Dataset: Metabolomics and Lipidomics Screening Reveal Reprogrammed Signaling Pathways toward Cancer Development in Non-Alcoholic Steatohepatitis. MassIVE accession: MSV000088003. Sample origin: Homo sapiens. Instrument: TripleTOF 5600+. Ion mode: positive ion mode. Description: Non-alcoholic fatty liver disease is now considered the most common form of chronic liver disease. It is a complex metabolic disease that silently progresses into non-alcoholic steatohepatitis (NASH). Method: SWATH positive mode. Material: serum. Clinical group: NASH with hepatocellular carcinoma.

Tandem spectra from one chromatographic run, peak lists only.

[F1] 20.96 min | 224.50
[57.0684(17%)  81.0683(15%)  93.0685(17%)  107.0824(15%)  112.8926(15%)  121.0983(17%)  135.1154(16%)  145.1019(18%)  149.0229(96%)  150.0260(16%)  163.1456(22%)  177.0528(22%)  205.1582(100%)  206.1613(18%)  207.1673(21%)  217.1034(17%)  219.1732(21%)  220.1793(37%)]

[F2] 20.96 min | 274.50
[57.0702(4%)  67.0546(2%)  81.0700(3%)  95.0857(4%)  109.1008(2%)  121.0297(3%)  149.0243(100%)  150.0282(12%)  205.0875(8%)  245.2263(2%)  251.2016(4%)  253.2202(2%)  254.2492(4%)  256.3036(4%)  261.2275(2%)  263.2365(4%)  269.2145(2%)  270.2798(3%)]

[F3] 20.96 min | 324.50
[112.8965(33%)  147.0808(50%)  151.0990(40%)  253.2159(68%)  263.2317(32%)  277.2171(40%)  281.2498(67%)  285.2446(50%)  287.2354(34%)  299.2571(41%)  301.1436(34%)  301.2256(33%)  304.3006(100%)  307.2505(73%)  309.2527(33%)  311.2518(32%)  313.2580(32%)  319.2829(85%)]

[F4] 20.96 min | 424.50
[185.0809(6%)  277.2153(15%)  313.2707(7%)  359.2922(8%)  367.2947(8%)  375.2942(7%)  377.2973(9%)  387.3144(16%)  395.2948(10%)  401.3216(7%)  403.3227(8%)  405.3307(11%)  411.3245(9%)  413.3051(100%)  414.3081(40%)  415.3038(19%)  419.3152(9%)  421.3459(8%)]

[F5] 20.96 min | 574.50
[279.2316(43%)  309.2796(55%)  519.4049(34%)  535.3973(36%)  550.6302(93%)  551.3593(40%)  551.6321(55%)  557.3718(100%)  558.3772(43%)  559.3992(65%)  559.4703(53%)  560.4010(47%)  561.4098(47%)  561.4871(32%)  562.4230(47%)  563.3166(34%)  563.4175(37%)  571.3378(41%)]

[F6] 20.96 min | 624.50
[309.2790(100%)  355.0703(49%)  601.3925(39%)  603.4267(37%)  604.3961(33%)  605.4139(34%)  607.4227(46%)  609.4509(48%)  610.1839(70%)  611.1805(46%)  613.3214(32%)  614.4769(40%)  615.4433(72%)  616.4294(43%)  617.3949(31%)  617.4536(65%)  619.4856(86%)  621.4247(39%)]

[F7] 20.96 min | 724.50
[133.0849(12%)  184.0729(84%)  309.2786(22%)  503.3059(16%)  547.3323(9%)  701.5680(14%)  702.5377(64%)  703.5687(100%)  704.5711(50%)  705.5663(16%)  708.4612(16%)  709.4323(10%)  711.4802(14%)  714.5299(15%)  715.5522(15%)  716.4819(14%)  716.9836(9%)  719.4692(9%)]

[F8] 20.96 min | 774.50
[184.0750(85%)  309.2808(68%)  751.5626(37%)  752.0043(24%)  752.5143(35%)  753.5006(27%)  754.5335(28%)  756.5504(67%)  757.5576(31%)  758.2350(16%)  758.5553(35%)  760.5067(54%)  761.0113(42%)  761.5067(42%)  767.4969(100%)  768.4959(63%)  769.5049(44%)  770.4944(17%)]

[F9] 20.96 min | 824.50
[184.0727(28%)  309.2797(93%)  310.2837(26%)  796.0259(20%)  796.5241(21%)  804.5397(100%)  805.0334(56%)  805.5394(51%)  806.0372(20%)  806.5623(77%)  807.5674(44%)  811.5194(43%)  812.5353(29%)  816.5760(22%)  818.0287(29%)  818.5153(65%)  819.5211(22%)  820.5134(31%)]

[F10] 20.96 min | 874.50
[309.2784(49%)  310.2841(13%)  851.5732(14%)  855.5485(30%)  856.5483(20%)  859.0200(22%)  859.5184(20%)  860.5426(13%)  862.0601(21%)  862.5517(27%)  866.5181(14%)  868.5827(14%)  869.4908(36%)  869.9993(25%)  870.5710(100%)  871.0697(78%)  871.5748(60%)  872.0710(18%)]

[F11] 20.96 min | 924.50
[309.2783(30%)  627.5373(29%)  900.5583(29%)  903.0511(32%)  903.5538(35%)  905.5184(31%)  906.1125(20%)  907.4598(23%)  908.6002(18%)  913.5174(100%)  914.0227(66%)  914.5221(42%)  914.5952(60%)  915.0985(67%)  915.6115(28%)  916.1059(25%)  922.0046(17%)  922.6710(35%)]

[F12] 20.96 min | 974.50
[531.3606(25%)  533.3844(27%)  953.5182(29%)  954.1277(26%)  957.5551(76%)  958.0487(51%)  958.5580(27%)  958.6207(36%)  959.1289(62%)  959.6482(26%)  960.6043(53%)  961.6308(23%)  964.7166(100%)  965.7153(50%)  966.7240(44%)  968.6871(25%)  969.5955(36%)  970.5628(28%)]

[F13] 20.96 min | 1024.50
[525.3422(85%)  531.3655(63%)  548.3467(64%)  563.3058(89%)  585.2952(74%)  1002.0822(71%)  1003.5636(81%)  1003.6584(100%)  1009.5681(63%)  1011.5918(80%)  1011.7095(66%)  1013.6229(90%)  1015.6956(61%)  1017.1527(84%)  1019.2932(68%)  1019.6946(74%)  1020.6319(66%)  1021.6026(63%)]

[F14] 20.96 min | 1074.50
[576.3610(35%)  586.3131(39%)  615.3386(38%)  1051.5288(45%)  1051.5980(66%)  1052.6021(49%)  1054.6576(52%)  1056.5896(51%)  1057.6888(100%)  1058.6849(47%)  1059.3497(35%)  1061.6372(37%)  1062.5560(45%)  1063.7776(44%)  1066.6804(39%)  1066.7883(37%)  1067.6307(46%)  1069.6261(53%)]

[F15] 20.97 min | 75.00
[52.0295(3%)  53.0028(15%)  53.0407(3%)  58.0659(3%)  59.0496(100%)  60.0475(8%)  60.0786(2%)  61.0297(9%)  65.0391(8%)  69.0457(10%)  70.0659(4%)  73.0648(7%)]

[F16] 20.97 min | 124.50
[58.0651(39%)  59.0485(100%)  59.0705(31%)  65.0366(53%)  72.0804(22%)  73.0637(35%)  77.0384(21%)  79.0527(29%)  81.0708(14%)  91.0523(17%)  93.0560(20%)  100.0771(16%)  107.0755(36%)  108.0777(26%)  118.0847(97%)  121.0294(40%)  121.0838(14%)  122.0942(27%)]

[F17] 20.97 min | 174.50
[93.0645(9%)  102.0897(13%)  107.0798(8%)  117.0599(8%)  121.0295(10%)  131.0838(8%)  135.0460(16%)  149.0221(26%)  151.1127(9%)  158.0970(7%)  158.1538(100%)  159.0974(7%)  159.1541(12%)  162.1121(11%)  163.0404(12%)  163.1240(11%)  170.0974(12%)  171.1479(10%)]

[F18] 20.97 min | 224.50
[67.0533(16%)  81.0709(20%)  91.0527(17%)  93.0701(15%)  119.0850(19%)  135.1174(26%)  145.1022(23%)  149.0236(92%)  158.0253(19%)  159.0664(25%)  177.1280(17%)  205.1584(100%)  206.1616(20%)  207.1674(20%)  209.1499(15%)  217.1122(25%)  219.1680(20%)  220.1798(15%)]

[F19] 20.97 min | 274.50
[57.0702(4%)  95.0859(2%)  121.0278(4%)  149.0241(100%)  150.0273(9%)  205.0877(7%)  251.2028(2%)  254.2496(5%)  256.2997(7%)  263.2372(3%)  270.2802(4%)  271.2815(2%)]

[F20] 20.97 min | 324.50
[57.0704(54%)  69.0713(42%)  81.0713(48%)  133.0968(61%)  147.0801(62%)  151.0983(91%)  199.1676(47%)  253.2145(100%)  263.2383(66%)  281.2446(78%)  285.2415(78%)  301.1436(58%)  304.3037(85%)  309.2421(58%)  313.2870(51%)  317.1164(52%)  319.2763(85%)  321.2397(56%)]

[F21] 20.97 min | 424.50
[135.1151(6%)  185.0814(8%)  277.2176(16%)  313.2753(7%)  359.2932(9%)  367.3003(8%)  377.3004(7%)  387.3139(17%)  389.3140(6%)  395.2941(10%)  401.3045(7%)  403.3206(10%)  405.3301(14%)  413.3056(100%)  414.3085(40%)  415.3139(21%)  419.3192(9%)  421.3455(8%)]

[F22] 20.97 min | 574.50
[279.2303(52%)  309.2772(53%)  537.4049(30%)  550.6246(100%)  551.3628(53%)  551.6287(61%)  555.3502(30%)  557.3699(97%)  558.3691(46%)  559.3969(64%)  559.4647(50%)  560.3989(42%)  561.4129(32%)  561.4799(39%)  562.4139(38%)  563.3077(43%)  569.3143(31%)  571.3365(40%)]

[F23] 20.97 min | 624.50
[309.2791(100%)  355.0676(45%)  601.4005(33%)  603.3916(36%)  604.3779(32%)  605.4058(34%)  607.4474(33%)  609.4503(35%)  610.1829(64%)  611.1803(45%)  614.4744(46%)  615.4431(89%)  616.4330(45%)  617.4502(78%)  618.4478(35%)  619.4836(71%)  620.4725(35%)  621.4158(38%)]

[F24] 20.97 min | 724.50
[133.0862(14%)  184.0731(82%)  309.2790(24%)  503.3096(14%)  547.3277(10%)  702.5349(71%)  703.5725(100%)  704.5734(47%)  705.5646(19%)  708.4592(10%)  711.4862(14%)  714.5215(13%)  716.4726(14%)  716.9816(11%)  717.4775(14%)  718.5345(10%)  719.5583(10%)  721.4718(9%)]

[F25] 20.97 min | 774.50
[184.0737(77%)  309.2799(71%)  751.5436(26%)  751.9946(20%)  752.5186(27%)  754.5331(19%)  756.5562(87%)  757.5544(34%)  758.5652(23%)  760.5089(60%)  761.0159(45%)  761.5142(25%)  767.4968(100%)  768.4991(74%)  769.5143(41%)  770.5130(24%)  771.4959(19%)  772.5472(19%)]

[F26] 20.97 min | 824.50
[184.0721(31%)  309.2772(95%)  310.2785(29%)  796.5172(20%)  804.5381(100%)  805.0383(57%)  805.5383(59%)  806.5693(76%)  807.5558(53%)  810.5568(22%)  811.5246(45%)  812.5190(19%)  814.5472(19%)  815.4964(26%)  816.5815(27%)  818.0237(25%)  818.5135(63%)  819.5126(20%)]

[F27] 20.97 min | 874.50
[309.2765(44%)  603.5358(14%)  604.5374(14%)  854.6227(15%)  855.5577(23%)  856.5411(14%)  859.0278(16%)  859.5345(33%)  862.0687(15%)  862.5588(27%)  863.5573(14%)  864.5122(13%)  869.4899(31%)  869.9865(28%)  870.5712(100%)  871.0702(77%)  871.5664(66%)  872.0811(15%)]

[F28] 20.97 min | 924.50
[309.2779(31%)  529.3348(31%)  627.5367(80%)  903.0361(30%)  903.5508(62%)  904.0720(29%)  905.5539(42%)  907.4891(29%)  909.5535(33%)  910.5532(29%)  913.5252(92%)  914.0286(60%)  914.5200(45%)  914.6114(92%)  915.1039(100%)  915.5957(65%)  922.0084(30%)  922.6677(43%)]

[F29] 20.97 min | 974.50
[487.3407(30%)  525.3463(30%)  547.3328(25%)  951.5643(26%)  952.5917(31%)  953.6094(28%)  954.5596(28%)  957.5433(77%)  958.0433(62%)  958.5419(43%)  958.6240(60%)  959.1368(47%)  959.6152(49%)  960.1397(27%)  962.6348(30%)  964.7158(100%)  965.7217(34%)  966.7186(34%)]

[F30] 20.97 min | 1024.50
[543.2822(38%)  547.3337(57%)  551.3051(43%)  563.3159(61%)  579.3798(35%)  1001.5802(69%)  1002.0704(48%)  1002.5847(42%)  1002.6420(50%)  1003.6147(73%)  1004.5601(42%)  1007.6314(76%)  1010.6479(45%)  1013.6535(36%)  1016.5142(37%)  1017.7322(34%)  1018.6535(39%)  1019.6585(100%)]

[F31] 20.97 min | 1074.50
[559.3948(52%)  563.3060(52%)  569.3227(59%)  601.2870(54%)  611.3177(52%)  613.3314(67%)  1052.8344(55%)  1053.6506(94%)  1055.3928(49%)  1057.6626(75%)  1058.6501(78%)  1059.6813(91%)  1060.6876(97%)  1063.0842(77%)  1065.6566(100%)  1067.6309(64%)  1068.7009(83%)  1069.6829(94%)]

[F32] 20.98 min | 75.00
[51.0220(2%)  53.0011(19%)  53.0369(5%)  55.0554(3%)  56.0512(3%)  57.0542(7%)  58.0602(3%)  59.0488(100%)  60.0434(6%)  60.0814(8%)  61.0277(11%)  67.0499(5%)  69.0442(12%)  70.0634(4%)  72.0420(5%)  72.0796(3%)  73.0672(3%)]

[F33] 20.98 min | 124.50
[58.0638(35%)  59.0484(97%)  59.0711(21%)  65.0376(47%)  72.0796(35%)  73.0644(29%)  77.0388(23%)  79.0535(15%)  91.0531(19%)  92.0518(12%)  93.0568(21%)  106.0623(13%)  108.0787(17%)  115.0499(12%)  118.0840(100%)  120.0764(12%)  121.0266(24%)  122.0938(23%)]

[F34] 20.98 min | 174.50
[73.0646(9%)  79.0561(8%)  93.0636(9%)  102.0928(9%)  107.0825(9%)  130.0657(9%)  135.0442(16%)  135.1128(18%)  149.0238(31%)  152.1442(11%)  158.0985(8%)  158.1551(100%)  159.1566(14%)  162.1112(14%)  163.0398(11%)  170.0963(11%)  171.1499(10%)  172.1112(9%)]

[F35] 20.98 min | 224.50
[57.0713(13%)  67.0542(13%)  69.0700(15%)  81.0703(18%)  93.0707(16%)  107.0866(14%)  119.0855(16%)  129.0704(15%)  145.1008(17%)  149.0243(96%)  159.0663(22%)  173.0838(13%)  177.1293(13%)  205.1610(100%)  207.1658(22%)  217.1070(19%)  219.1761(13%)  220.1856(30%)]

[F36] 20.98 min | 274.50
[57.0698(4%)  67.0530(2%)  81.0684(3%)  95.0846(3%)  121.0283(2%)  147.1186(2%)  149.0230(100%)  150.0258(10%)  201.0469(3%)  205.0853(7%)  245.2295(2%)  254.2491(3%)  256.3002(6%)  263.2338(3%)  270.2785(5%)]

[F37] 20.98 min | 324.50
[95.0858(39%)  111.1147(42%)  112.8936(44%)  133.0977(49%)  147.0788(53%)  151.0948(75%)  245.2227(43%)  253.2166(89%)  263.2369(63%)  277.2136(44%)  285.2432(64%)  295.2614(38%)  304.2987(88%)  307.2627(51%)  311.2645(42%)  312.3266(38%)  319.2722(100%)  322.2704(43%)]

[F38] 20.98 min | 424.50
[185.0782(9%)  277.2138(15%)  313.2678(6%)  367.2982(8%)  375.3090(7%)  377.2997(11%)  387.3132(19%)  389.3141(7%)  395.2956(10%)  401.3124(7%)  403.3191(9%)  405.3291(12%)  411.3160(7%)  413.3032(100%)  414.3074(40%)  415.3181(21%)  419.3144(9%)  421.3314(11%)]

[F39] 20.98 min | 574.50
[279.2344(40%)  309.2799(49%)  519.4060(28%)  535.3966(28%)  550.6304(100%)  551.3691(40%)  551.6332(46%)  557.3741(97%)  558.3775(47%)  559.3959(81%)  559.4690(45%)  561.4080(30%)  561.4836(30%)  562.4250(38%)  563.3173(43%)  563.4177(30%)  569.3062(29%)  571.3384(35%)]

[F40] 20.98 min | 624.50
[309.2762(77%)  355.0674(38%)  601.3900(35%)  603.4086(38%)  604.3914(32%)  607.4410(32%)  609.4491(32%)  610.1805(47%)  611.3325(37%)  613.3216(44%)  613.4155(35%)  614.4765(57%)  615.4442(68%)  616.4241(41%)  617.4575(58%)  619.4758(100%)  620.4713(48%)  621.4218(57%)]

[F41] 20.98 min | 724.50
[133.0854(12%)  184.0724(81%)  185.0746(9%)  309.2786(28%)  503.3007(15%)  547.3250(10%)  701.5538(9%)  702.5342(65%)  703.5660(100%)  704.5610(41%)  705.5729(13%)  708.4686(12%)  711.4862(14%)  716.4732(16%)  716.9818(10%)  717.4728(9%)  718.5686(12%)  719.5391(13%)]

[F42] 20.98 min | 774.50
[133.0855(21%)  184.0737(96%)  309.2790(81%)  310.2812(23%)  751.5615(29%)  751.9924(24%)  752.4941(42%)  756.5554(96%)  757.5569(53%)  758.5625(21%)  760.5057(71%)  761.0128(53%)  761.5125(33%)  767.4912(100%)  768.4996(69%)  769.5220(39%)  770.5167(21%)  774.5013(53%)]

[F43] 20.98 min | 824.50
[184.0724(32%)  309.2762(94%)  310.2798(29%)  796.5166(20%)  804.5347(100%)  805.0284(55%)  805.5337(59%)  806.5679(85%)  807.5710(41%)  808.5704(20%)  811.5134(44%)  812.5239(22%)  813.5343(22%)  817.5513(20%)  818.0250(24%)  818.5235(60%)  819.5219(24%)  820.5176(25%)]

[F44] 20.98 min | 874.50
[309.2797(38%)  599.5139(12%)  603.5354(12%)  850.5681(12%)  854.5800(17%)  855.5439(24%)  859.0317(16%)  859.5241(21%)  860.5270(12%)  860.6083(12%)  862.0542(21%)  862.5607(19%)  869.4895(48%)  869.9897(31%)  870.5742(100%)  871.0732(64%)  871.5729(37%)  872.0674(12%)]

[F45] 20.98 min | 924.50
[309.2776(53%)  627.5498(59%)  901.5416(44%)  902.5446(50%)  903.0489(50%)  903.5588(42%)  904.5967(41%)  905.5269(39%)  906.0973(41%)  906.5711(33%)  913.5199(100%)  914.0169(92%)  914.5141(58%)  914.5961(84%)  915.1097(66%)  915.5240(32%)  915.6193(44%)  922.6511(35%)]

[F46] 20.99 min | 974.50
[531.3417(22%)  541.2737(25%)  547.3330(24%)  951.6277(23%)  957.5380(52%)  958.0532(41%)  958.5778(93%)  959.1237(25%)  959.6262(35%)  960.1196(23%)  962.0929(25%)  964.7133(100%)  965.7174(47%)  966.7148(51%)  967.6897(23%)  969.5964(26%)  970.6427(25%)  972.0646(22%)]

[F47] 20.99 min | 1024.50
[525.3337(61%)  543.2899(51%)  547.3398(99%)  548.3503(50%)  563.2811(69%)  567.2811(56%)  569.3194(59%)  571.3362(55%)  1001.5814(100%)  1002.0631(85%)  1002.5531(79%)  1003.6633(53%)  1005.6445(51%)  1006.5020(58%)  1013.6224(81%)  1015.6513(90%)  1018.6741(64%)  1019.6539(52%)]

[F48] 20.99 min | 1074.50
[547.3256(54%)  548.3311(71%)  575.3851(83%)  599.3676(54%)  1052.6296(75%)  1053.4447(64%)  1054.5942(51%)  1055.6515(82%)  1056.0714(75%)  1057.6672(80%)  1058.6796(100%)  1062.7656(84%)  1064.5447(51%)  1067.5570(58%)  1067.6416(62%)  1068.6495(53%)  1070.7098(58%)  1074.5074(58%)]

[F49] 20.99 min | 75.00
[51.0216(5%)  53.0009(20%)  53.0390(6%)  55.0528(2%)  56.0498(3%)  57.0318(3%)  59.0488(100%)  60.0517(8%)  60.0822(2%)  61.0289(11%)  68.0469(2%)  69.0441(13%)  70.0651(2%)  72.0490(2%)  72.0796(6%)  73.0625(8%)]

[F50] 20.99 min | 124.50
[58.0666(32%)  59.0496(100%)  59.0729(10%)  60.0467(10%)  65.0389(45%)  72.0822(11%)  73.0647(17%)  77.0386(14%)  79.0563(13%)  91.0552(23%)  93.0573(13%)  103.0572(12%)  108.0861(14%)  109.0111(11%)  114.0928(15%)  118.0874(81%)  121.0298(35%)  122.0970(15%)]

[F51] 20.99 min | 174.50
[57.0707(13%)  73.0647(12%)  77.0375(12%)  91.0535(15%)  102.0934(11%)  107.0763(11%)  128.0620(11%)  135.0448(24%)  135.1025(10%)  149.0227(32%)  150.0301(10%)  157.0898(12%)  158.0963(14%)  158.1541(100%)  159.1581(10%)  163.0387(12%)  170.0939(13%)  172.1150(12%)]

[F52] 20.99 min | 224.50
[67.0534(16%)  69.0701(13%)  81.0708(15%)  119.0871(15%)  133.1003(19%)  145.1038(16%)  149.0244(86%)  159.0673(21%)  177.0550(14%)  177.1274(15%)  195.1156(14%)  203.1436(15%)  205.1601(100%)  206.1608(15%)  217.1076(14%)  219.1799(14%)  220.1852(29%)  221.1789(13%)]

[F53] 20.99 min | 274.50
[57.0688(4%)  67.0532(3%)  81.0684(4%)  95.0837(4%)  121.0274(4%)  123.1139(3%)  133.0981(3%)  135.1152(3%)  149.0213(100%)  150.0246(11%)  201.0474(3%)  205.0854(7%)  245.2247(2%)  251.1979(2%)  254.2454(4%)  256.2978(6%)  263.2352(3%)  270.2756(4%)]

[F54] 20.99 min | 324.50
[57.0693(50%)  81.0693(45%)  112.8972(46%)  121.1009(39%)  147.0816(57%)  149.1310(45%)  151.0965(63%)  245.2262(40%)  253.2138(75%)  263.2345(55%)  277.2146(60%)  281.2558(73%)  289.2644(45%)  302.1436(47%)  304.3008(82%)  309.2418(42%)  317.1097(77%)  319.2762(100%)]

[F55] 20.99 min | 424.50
[129.0184(7%)  185.0809(10%)  277.2177(12%)  313.2757(9%)  375.3060(7%)  377.3034(11%)  387.3130(20%)  389.3181(9%)  395.2968(10%)  401.3120(9%)  403.3203(11%)  405.3242(14%)  413.3050(100%)  414.3083(38%)  415.3321(20%)  417.3039(8%)  419.3174(11%)  421.3445(9%)]

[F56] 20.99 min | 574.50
[279.2312(43%)  309.2794(50%)  550.6278(83%)  551.3627(44%)  551.6277(43%)  555.3564(31%)  557.3688(100%)  558.3701(38%)  559.3906(56%)  559.4698(56%)  560.3853(39%)  560.4744(28%)  561.4067(32%)  561.4802(38%)  562.4189(36%)  563.3107(33%)  569.3046(32%)  571.3433(43%)]

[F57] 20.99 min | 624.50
[309.2802(100%)  355.0712(44%)  601.3993(39%)  603.4020(32%)  604.3903(39%)  605.4239(38%)  607.4399(52%)  610.1888(62%)  611.1853(45%)  611.3196(51%)  613.3279(43%)  614.4824(66%)  615.4483(68%)  616.4283(49%)  617.4559(51%)  619.4803(85%)  620.4735(62%)  621.4081(34%)]

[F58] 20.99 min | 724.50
[133.0859(12%)  184.0732(80%)  309.2802(28%)  503.3055(10%)  701.5626(8%)  702.5364(70%)  703.5703(100%)  704.5770(53%)  705.5771(13%)  706.5460(8%)  707.5130(9%)  708.4829(11%)  711.4723(13%)  713.4297(9%)  715.3929(9%)  716.4921(22%)  717.4781(9%)  719.5706(12%)]

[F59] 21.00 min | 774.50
[184.0729(100%)  309.2779(79%)  751.9950(24%)  752.5002(31%)  753.5411(22%)  756.5433(77%)  757.5466(40%)  758.5632(30%)  760.5077(60%)  761.0041(37%)  761.5064(39%)  762.5467(21%)  767.4897(98%)  768.5145(65%)  769.5137(40%)  770.5014(21%)  771.4857(17%)  772.5520(20%)]

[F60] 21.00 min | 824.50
[184.0723(32%)  309.2783(100%)  310.2835(25%)  796.0199(22%)  796.5156(22%)  802.5121(26%)  804.5391(93%)  805.0366(63%)  805.5365(41%)  806.5686(87%)  807.5665(46%)  808.5841(25%)  811.5215(37%)  812.5346(22%)  816.5898(20%)  818.0342(24%)  818.5286(63%)  819.5306(28%)]

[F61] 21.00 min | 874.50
[309.2805(61%)  850.5562(22%)  851.5715(20%)  854.5724(23%)  855.5493(23%)  856.5665(22%)  859.0286(26%)  859.5437(29%)  862.0603(22%)  862.5644(24%)  869.4886(64%)  869.9902(36%)  870.4878(19%)  870.5805(100%)  871.0753(92%)  871.5755(65%)  872.0836(19%)  872.5696(23%)]

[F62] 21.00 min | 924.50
[309.2736(49%)  627.5368(47%)  628.5243(40%)  900.5742(43%)  903.0515(32%)  903.5469(41%)  904.0618(31%)  906.5846(30%)  909.5598(45%)  911.4907(30%)  913.5137(84%)  914.0154(75%)  914.5038(31%)  914.6052(100%)  915.0109(29%)  915.0983(66%)  915.5910(61%)  917.5720(33%)]

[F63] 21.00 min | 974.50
[503.3038(44%)  527.3096(44%)  563.3132(41%)  952.5515(37%)  954.6641(47%)  955.6090(45%)  957.5348(100%)  958.0366(81%)  958.5427(71%)  958.6219(67%)  959.0411(34%)  959.1249(41%)  959.6376(47%)  961.5795(69%)  964.7188(84%)  965.7053(92%)  969.6053(76%)  972.5328(36%)]

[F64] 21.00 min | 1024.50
[529.2951(43%)  541.2712(46%)  545.3069(52%)  547.3279(62%)  551.3024(43%)  563.3108(40%)  567.2882(53%)  573.3331(53%)  579.2335(38%)  1001.5775(75%)  1002.0691(40%)  1002.5667(58%)  1003.0508(47%)  1003.6151(64%)  1009.5928(47%)  1017.6403(61%)  1020.7225(46%)  1021.6483(100%)]

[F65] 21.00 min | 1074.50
[563.3103(60%)  613.3193(73%)  629.4030(59%)  1050.7866(54%)  1051.6532(65%)  1055.7051(63%)  1056.7362(66%)  1057.6484(96%)  1058.6864(63%)  1059.6700(100%)  1061.7185(57%)  1063.6671(93%)  1064.7096(68%)  1065.5906(74%)  1065.7766(55%)  1067.6503(79%)  1068.0581(53%)  1070.5310(85%)]

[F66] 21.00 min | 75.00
[53.0021(14%)  53.0387(9%)  54.0040(3%)  56.0477(4%)  58.0273(2%)  59.0496(100%)  60.0481(5%)  60.0813(3%)  61.0296(9%)  67.0540(4%)  69.0454(11%)  70.0633(4%)  72.0453(2%)  72.0804(2%)  73.0680(3%)]

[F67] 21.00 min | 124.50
[58.0657(57%)  59.0499(80%)  59.0721(29%)  65.0395(58%)  67.0516(19%)  72.0812(45%)  73.0657(39%)  77.0387(25%)  79.0536(17%)  80.0524(18%)  91.0538(26%)  103.0543(24%)  108.0795(23%)  114.0904(30%)  117.0695(17%)  118.0860(100%)  121.0276(38%)  122.0959(21%)]

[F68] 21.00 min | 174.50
[73.0632(21%)  93.0636(13%)  102.0904(15%)  107.0871(13%)  112.8940(12%)  121.0315(12%)  123.1171(11%)  128.0643(11%)  135.0443(14%)  149.0234(47%)  151.1212(14%)  152.1413(14%)  158.0983(18%)  158.1539(100%)  159.1582(18%)  162.1145(13%)  163.1212(13%)  171.1433(12%)]

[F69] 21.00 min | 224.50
[55.0527(19%)  81.0698(22%)  93.0694(18%)  95.0811(18%)  121.0991(19%)  135.1140(19%)  147.1163(22%)  149.0227(100%)  157.0984(24%)  159.0643(23%)  177.0539(17%)  177.1261(18%)  205.1571(100%)  206.1580(34%)  207.1684(27%)  217.1089(27%)  219.1710(19%)  220.1821(42%)]

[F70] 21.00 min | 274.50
[57.0684(4%)  81.0680(2%)  95.0837(3%)  121.0276(3%)  123.1164(2%)  133.0993(2%)  149.0230(100%)  149.0925(2%)  150.0256(13%)  151.0294(3%)  201.0475(2%)  205.0851(6%)  251.2084(2%)  254.2469(3%)  256.3021(4%)  263.2390(4%)  270.2811(3%)]

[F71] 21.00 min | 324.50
[112.8940(42%)  121.1012(40%)  133.1013(39%)  135.1171(49%)  147.0825(70%)  151.0967(89%)  245.2276(38%)  253.2204(48%)  263.2379(67%)  277.2171(68%)  281.2472(53%)  304.3016(100%)  305.3067(39%)  309.2530(62%)  311.2303(44%)  317.1111(41%)  318.2595(41%)  319.2744(88%)]

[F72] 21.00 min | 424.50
[185.0788(11%)  277.2164(16%)  313.2699(8%)  357.2768(11%)  359.2925(15%)  377.3043(13%)  383.2942(9%)  385.3109(10%)  387.3174(23%)  395.2979(9%)  401.3032(9%)  403.3200(16%)  405.3279(17%)  413.3042(100%)  414.3078(40%)  415.2974(24%)  419.3123(12%)  421.3427(14%)]

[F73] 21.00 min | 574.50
[279.2321(37%)  309.2780(42%)  519.4048(30%)  537.4161(35%)  550.6277(88%)  551.3672(36%)  551.6295(40%)  557.3743(100%)  558.3765(45%)  559.3920(64%)  559.4674(55%)  560.4022(29%)  561.4854(32%)  562.4216(41%)  563.3135(43%)  563.4163(30%)  569.3020(28%)  571.3444(41%)]

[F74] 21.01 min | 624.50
[309.2803(98%)  355.0717(58%)  603.3970(55%)  604.3888(47%)  605.4189(62%)  610.1864(67%)  611.1880(47%)  611.3090(39%)  612.1841(47%)  613.3286(75%)  614.4862(100%)  615.4484(90%)  616.4434(50%)  617.3580(39%)  617.4565(78%)  619.4792(99%)  620.4764(41%)  621.4150(68%)]
